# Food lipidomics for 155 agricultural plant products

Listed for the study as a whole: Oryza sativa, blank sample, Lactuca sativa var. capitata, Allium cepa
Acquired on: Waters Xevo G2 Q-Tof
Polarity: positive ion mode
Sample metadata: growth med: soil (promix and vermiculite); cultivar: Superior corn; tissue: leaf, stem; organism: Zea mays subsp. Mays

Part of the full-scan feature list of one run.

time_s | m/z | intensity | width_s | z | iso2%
696 | 849.746 | 7.9e2 | 2 | - | -
696 | 199.173 | 7.0e2 | 5 | - | -
696 | 834.746 | 6.1e2 | 2 | - | -
696 | 171.138 | 8.0e2 | 3 | - | -
696 | 797.751 | 7.8e2 | 2 | - | -
696 | 399.345 | 2.1e3 | 3 | - | -
696 | 428.382 | 8.6e2 | 5 | - | -
696 | 444.398 | 6.3e2 | 3 | - | -
696 | 863.784 | 5.0e2 | 6 | - | -
696 | 976.919 | 4.6e2 | 2 | - | -
697 | 519.292 | 1.3e3 | 14 | - | -
697 | 293.172 | 6.4e2 | 1 | - | -
697 | 244.193 | 5.4e2 | 2 | - | -
697 | 151.096 | 7.7e2 | 1 | - | -
697 | 853.831 | 5.5e2 | 3 | - | -
697 | 880.770 | 5.1e2 | 2 | - | -
697 | 428.375 | 5.7e2 | 2 | - | -
698 | 171.151 | 1.1e3 | 2 | - | -
698 | 898.782 | 6.8e2 | 2 | - | -
698 | 824.777 | 6.4e2 | 4 | - | -
698 | 520.298 | 6.1e2 | 5 | - | -
698 | 823.771 | 5.0e2 | 2 | - | -
698 | 908.853 | 4.7e2 | 2 | - | -
698 | 837.768 | 7.1e2 | 4 | - | -
698 | 781.712 | 6.7e2 | 3 | - | -
698 | 309.225 | 6.6e2 | 6 | - | -
698 | 864.789 | 5.1e2 | 3 | - | -
698 | 823.757 | 8.9e2 | 4 | - | -
698 | 848.768 | 8.8e2 | 6 | 1 | -
698 | 156.115 | 7.8e2 | 2 | - | -
698 | 712.501 | 7.4e2 | 2 | - | -
698 | 835.753 | 5.9e2 | 1 | - | -
698 | 237.172 | 5.7e2 | 2 | - | -
698 | 795.725 | 4.7e2 | 3 | - | -
698 | 235.181 | 5.3e2 | 2 | - | -
698 | 101.061 | 4.7e2 | 3 | - | -
699 | 782.716 | 1.2e3 | 2 | - | -
699 | 267.149 | 1.1e3 | 5 | - | -
699 | 193.144 | 1.0e3 | 2 | - | -
699 | 792.705 | 5.0e2 | 6 | - | -
699 | 399.344 | 1.5e3 | 3 | - | -
699 | 251.188 | 1.4e3 | 3 | - | -
699 | 810.752 | 1.3e3 | 6 | - | -
699 | 922.858 | 6.3e2 | 3 | - | -
699 | 309.232 | 5.2e2 | 2 | - | -
699 | 518.303 | 4.7e2 | 1 | - | -
699 | 874.774 | 4.7e2 | 3 | - | -
699 | 796.738 | 1.5e3 | 7 | - | -
699 | 714.490 | 7.9e2 | 2 | - | -
699 | 689.490 | 7.4e2 | 1 | - | -
699 | 520.305 | 5.0e2 | 2 | - | -
699 | 690.502 | 1.2e3 | 7 | - | -
699 | 836.789 | 8.5e2 | 2 | - | -
699 | 902.795 | 5.1e2 | 2 | - | -
699 | 754.667 | 4.7e2 | 2 | - | -
700 | 251.186 | 1.3e3 | 3 | - | -
700 | 195.122 | 6.9e2 | 7 | - | -
700 | 990.939 | 6.3e2 | 2 | - | -
700 | 400.347 | 6.2e2 | 5 | - | -
700 | 690.541 | 6.0e2 | 3 | - | -
700 | 824.766 | 9.0e2 | 4 | - | -
700 | 838.782 | 7.0e2 | 3 | - | -
700 | 117.095 | 4.9e2 | 2 | - | -
701 | 279.159 | 1.4e3 | 12 | - | -
701 | 193.143 | 1.1e3 | 6 | - | -
701 | 690.489 | 9.6e2 | 3 | - | -
701 | 271.227 | 5.7e2 | 2 | - | -
701 | 536.434 | 4.8e2 | 2 | - | -
701 | 794.719 | 8.8e2 | 8 | - | -
701 | 139.052 | 7.3e2 | 3 | - | -
701 | 179.071 | 6.8e2 | 5 | - | -
701 | 822.762 | 1.2e3 | 2 | - | -
701 | 167.086 | 5.3e2 | 2 | - | -
701 | 821.723 | 4.6e2 | 2 | - | -
701 | 811.763 | 4.6e2 | 5 | - | -
702 | 102.093 | 7.6e2 | 2 | - | -
702 | 504.328 | 6.1e2 | 4 | - | -
702 | 517.298 | 1.7e3 | 12 | - | -
702 | 865.815 | 6.9e2 | 2 | - | -
702 | 717.447 | 4.7e2 | 4 | - | -
702 | 797.731 | 1.0e3 | 2 | - | -
702 | 782.724 | 9.6e2 | 8 | - | -
702 | 371.318 | 9.5e2 | 7 | - | -
702 | 849.769 | 6.6e2 | 2 | - | -
702 | 820.751 | 6.5e2 | 2 | - | -
702 | 338.353 | 6.3e2 | 2 | - | -
702 | 848.757 | 5.9e2 | 1 | - | -
702 | 990.946 | 5.7e2 | 3 | - | -
702 | 825.773 | 5.6e2 | 5 | - | -
702 | 876.802 | 5.5e2 | 1 | - | -
702 | 716.532 | 5.3e2 | 3 | - | -
702 | 835.749 | 5.0e2 | 6 | - | -
702 | 293.186 | 4.7e2 | 3 | - | -
702 | 519.299 | 1.5e3 | 5 | - | -
702 | 820.733 | 8.0e2 | 10 | - | -
702 | 309.233 | 6.2e2 | 2 | - | -
702 | 229.198 | 5.0e2 | 2 | - | -
702 | 716.498 | 4.8e2 | 3 | - | -
703 | 822.745 | 9.2e2 | 2 | - | -
703 | 393.288 | 8.3e2 | 4 | - | -
